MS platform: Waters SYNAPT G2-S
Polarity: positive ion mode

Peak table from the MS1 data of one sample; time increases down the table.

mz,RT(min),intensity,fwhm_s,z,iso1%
277.103,12.69,3.0e2,71,-,-
153.066,12.69,2.8e2,52,-,-
354.283,12.77,1.1e3,89,-,-
103.075,12.77,6.7e2,36,-,-
150.128,12.77,4.1e2,64,-,-
373.216,12.77,3.1e2,52,-,-
218.139,12.77,2.9e2,44,-,-
152.022,12.77,2.8e2,33,-,-
255.976,12.77,2.6e2,51,-,-
162.127,12.77,2.4e2,24,-,-
329.155,12.77,2.1e2,28,-,-
122.096,12.83,1.3e3,229,-,-
289.067,12.83,7.4e2,187,-,-
289.125,12.83,6.3e2,81,-,-
202.134,12.83,4.8e2,23,-,-
303.104,12.83,4.2e2,41,-,-
113.071,12.83,3.5e2,36,-,-
352.100,12.83,2.2e2,31,-,-
174.127,12.91,1.4e3,132,-,-
158.096,12.91,1.1e3,53,-,-
175.132,12.91,7.4e2,159,-,-
549.189,12.91,3.4e2,40,-,-
325.269,12.91,3.2e2,49,-,-
173.107,12.91,3.2e2,161,-,-
343.171,12.91,2.6e2,23,-,-
145.985,12.91,2.4e2,36,-,-
550.621,12.91,2.3e2,20,-,-
111.091,12.96,1.1e3,224,-,-
415.150,12.96,8.6e2,28,-,-
297.238,12.96,7.0e2,48,-,-
381.108,12.96,6.4e2,196,-,-
224.028,12.96,4.3e2,72,-,-
259.150,12.96,3.8e2,28,-,-
240.003,12.96,3.7e2,48,-,-
134.096,12.96,3.5e2,76,-,-
257.100,12.96,2.4e2,28,-,-
123.091,13.04,1.9e3,237,-,-
162.102,13.04,1.5e3,89,-,-
138.102,13.04,1.4e3,227,-,-
483.175,13.04,9.7e2,28,-,-
399.176,13.04,6.8e2,20,-,-
178.133,13.04,5.1e2,224,-,-
151.086,13.04,4.9e2,33,-,-
382.316,13.04,4.3e2,20,-,-
285.201,13.04,4.2e2,76,-,-
318.125,13.04,4.2e2,51,-,-
208.143,13.04,3.1e2,72,-,-
467.202,13.10,9.1e2,15,-,-
315.177,13.10,8.2e2,59,-,-
499.152,13.10,6.0e2,23,-,-
168.113,13.10,5.3e2,23,-,-
220.110,13.10,5.2e2,28,-,-
356.190,13.10,4.9e2,72,-,-
182.128,13.10,3.2e2,43,-,-
393.291,13.10,2.3e2,33,-,-
107.060,13.16,1.0e3,20,-,-
245.098,13.16,9.2e2,92,-,-
151.122,13.16,6.1e2,192,-,-
353.206,13.16,4.8e2,104,-,-
192.113,13.16,4.3e2,140,-,-
313.161,13.16,4.0e2,52,-,-
152.107,13.16,3.6e2,20,-,-
179.119,13.16,3.0e2,64,-,-
375.212,13.24,2.2e3,184,1,22
139.914,13.24,1.5e3,20,-,-
110.071,13.24,1.4e3,153,-,-
290.074,13.24,1.4e3,20,-,-
109.076,13.24,1.2e3,97,-,-
610.178,13.24,9.6e2,41,-,-
562.794,13.24,9.1e2,17,-,-
136.086,13.24,7.7e2,125,-,-
259.915,13.24,5.8e2,17,-,-
291.861,13.24,5.4e2,40,-,-
180.113,13.24,5.1e2,64,-,-
123.940,13.24,4.9e2,48,-,-
301.138,13.24,3.3e2,61,-,-
834.736,13.30,1.8e3,13,1,48
630.781,13.30,1.6e3,13,-,-
494.805,13.30,1.5e3,13,-,-
384.843,13.30,1.4e3,17,-,-
387.133,13.30,1.4e3,13,-,-
264.843,13.30,1.4e3,28,-,-
112.896,13.30,1.3e3,112,-,-
452.831,13.30,1.2e3,48,-,-
426.821,13.30,1.2e3,17,-,-
206.885,13.30,9.2e2,17,-,-
819.774,13.30,8.7e2,13,-,-
756.723,13.30,7.9e2,17,-,-
656.796,13.30,7.6e2,28,-,-
606.778,13.30,7.5e2,20,-,-
114.893,13.30,6.7e2,36,-,-
275.890,13.30,6.6e2,20,-,-
782.730,13.30,6.5e2,40,-,-
178.121,13.30,6.5e2,25,-,-
266.841,13.30,6.4e2,72,-,-
688.733,13.30,6.0e2,28,-,-
616.803,13.30,5.7e2,17,-,-
470.801,13.30,5.6e2,17,-,-
149.071,13.30,5.0e2,17,-,-
174.102,13.30,4.8e2,64,-,-
218.106,13.30,4.3e2,61,-,-
758.722,13.30,4.2e2,17,-,-
205.106,13.30,4.2e2,25,-,-
178.097,13.30,3.7e2,53,-,-
846.696,13.30,3.0e2,36,-,-
133.063,13.44,1.6e3,25,-,-
154.967,13.52,9.3e2,12,-,-
113.940,13.52,9.2e2,44,-,-
105.963,13.52,6.6e2,20,-,-
109.960,13.57,7.6e2,16,-,-
115.978,13.57,7.4e2,28,-,-
202.895,13.57,4.2e2,28,-,-
230.868,13.63,4.6e2,23,-,-
247.891,13.71,1.7e3,39,-,-
111.968,13.71,1.4e3,36,-,-
258.885,13.71,1.1e3,31,-,-
149.953,13.71,7.7e2,20,-,-
186.955,13.71,6.6e2,36,-,-
139.963,13.71,6.6e2,47,-,-
102.013,13.71,5.4e2,55,-,-
185.890,13.71,5.2e2,23,-,-
408.785,13.71,4.2e2,21,-,-
168.917,13.71,4.0e2,28,-,-
155.957,13.71,3.5e2,16,-,-
176.934,13.71,3.4e2,28,-,-
115.939,13.71,3.2e2,40,-,-
343.810,13.71,2.9e2,40,-,-
201.887,13.77,2.0e3,36,-,-
101.940,13.77,1.7e3,39,-,-
145.929,13.77,1.5e3,44,-,-
135.992,13.77,1.3e3,39,-,-
392.812,13.77,1.2e3,36,-,-
246.862,13.77,9.7e2,39,-,-
172.861,13.77,8.8e2,36,-,-
219.897,13.77,8.7e2,39,-,-
100.932,13.77,7.3e2,39,-,-
396.790,13.77,5.2e2,28,-,-
375.849,13.77,4.4e2,36,-,-
290.857,13.77,4.4e2,47,-,-
205.415,13.77,4.2e2,23,-,-
173.930,13.77,4.2e2,44,-,-
348.888,13.77,3.8e2,23,-,-
173.869,13.77,3.6e2,21,-,-
171.418,13.77,3.1e2,23,-,-
301.846,13.77,2.4e2,40,-,-
162.937,13.77,2.1e2,51,-,-
275.886,13.84,1.9e3,32,-,-
124.956,13.84,1.6e3,36,-,-
303.882,13.84,1.5e3,32,-,-
237.936,13.84,1.5e3,44,-,-
279.863,13.84,1.5e3,31,-,-
234.861,13.84,1.5e3,32,-,-
411.754,13.84,1.4e3,32,1,32
218.866,13.84,1.0e3,40,-,-
217.859,13.84,9.5e2,39,-,-
276.884,13.84,9.5e2,40,1,32
201.955,13.84,8.1e2,51,-,-
124.976,13.84,6.7e2,16,-,-
234.941,13.84,5.9e2,23,-,-
260.861,13.84,5.4e2,28,-,-
196.410,13.84,5.3e2,44,-,-
177.901,13.84,4.9e2,68,-,-
293.853,13.84,4.9e2,24,-,-
136.462,13.84,4.8e2,32,-,-
110.960,13.84,4.7e2,51,-,-
187.405,13.84,4.3e2,31,-,-
210.407,13.84,4.0e2,16,-,-
149.927,13.84,3.8e2,20,-,-
127.457,13.84,2.8e2,20,-,-
258.898,13.84,2.2e2,39,-,-
196.912,13.90,1.6e3,67,-,-
197.910,13.90,1.1e3,36,-,-
222.958,13.90,8.0e2,55,-,-
150.914,13.90,6.8e2,28,-,-
181.071,13.90,6.1e2,28,-,-
389.812,13.90,5.4e2,40,-,-
322.889,13.90,4.6e2,39,-,-
251.903,13.90,4.3e2,24,-,-
185.894,13.90,3.1e2,32,-,-
402.809,13.90,3.0e2,55,-,-
157.961,13.90,2.9e2,24,-,-
206.947,13.90,2.8e2,51,-,-
339.830,13.90,2.7e2,36,-,-
130.008,13.90,2.7e2,24,-,-
174.875,13.90,2.6e2,32,-,-
235.399,13.90,2.6e2,16,-,-
373.811,13.90,2.4e2,47,-,-
199.942,13.90,2.1e2,39,-,-
367.825,13.98,7.2e2,51,-,-
185.928,13.98,4.8e2,36,-,-
216.933,13.98,4.0e2,63,-,-
169.906,13.98,3.2e2,44,-,-
135.946,13.98,2.3e2,16,-,-
263.859,14.04,4.3e2,40,-,-
266.916,14.04,3.6e2,28,-,-
156.966,14.04,3.6e2,31,-,-
221.911,14.04,3.5e2,49,-,-
165.921,14.04,3.2e2,47,-,-
112.977,14.04,2.8e2,52,-,-
153.919,14.04,2.5e2,36,-,-
110.961,14.04,2.0e2,31,-,-
271.906,14.04,1.7e2,31,-,-
311.833,14.04,1.7e2,36,-,-
131.962,14.09,3.6e2,60,-,-
293.856,14.09,3.3e2,31,-,-
235.938,14.09,2.3e2,32,-,-
193.930,14.17,6.9e2,47,-,-
227.937,14.17,2.5e2,52,-,-
182.931,14.17,2.4e2,31,-,-
127.969,14.17,2.3e2,32,-,-
177.126,14.17,1.9e2,28,-,-
191.931,14.23,6.3e2,55,-,-
192.922,14.23,6.2e2,62,-,-
287.916,14.23,4.2e2,39,-,-
210.938,14.23,3.1e2,44,-,-
177.959,14.23,2.6e2,32,-,-
194.950,14.23,2.3e2,23,-,-
192.932,14.30,3.4e2,44,-,-
220.934,14.30,3.2e2,16,-,-
312.843,14.30,2.6e2,23,-,-
207.984,14.30,2.4e2,47,-,-
414.262,14.36,4.0e2,28,-,-
185.926,14.36,2.2e2,23,-,-
234.920,14.36,2.0e2,39,-,-
212.937,14.44,2.6e2,19,-,-
177.953,14.44,1.6e2,36,-,-
325.868,14.50,4.7e2,28,-,-
369.829,14.50,1.9e2,28,-,-
407.817,14.50,1.6e2,23,-,-
251.899,14.55,4.7e2,19,-,-
335.856,14.55,3.7e2,55,-,-
310.937,14.55,1.7e2,32,-,-
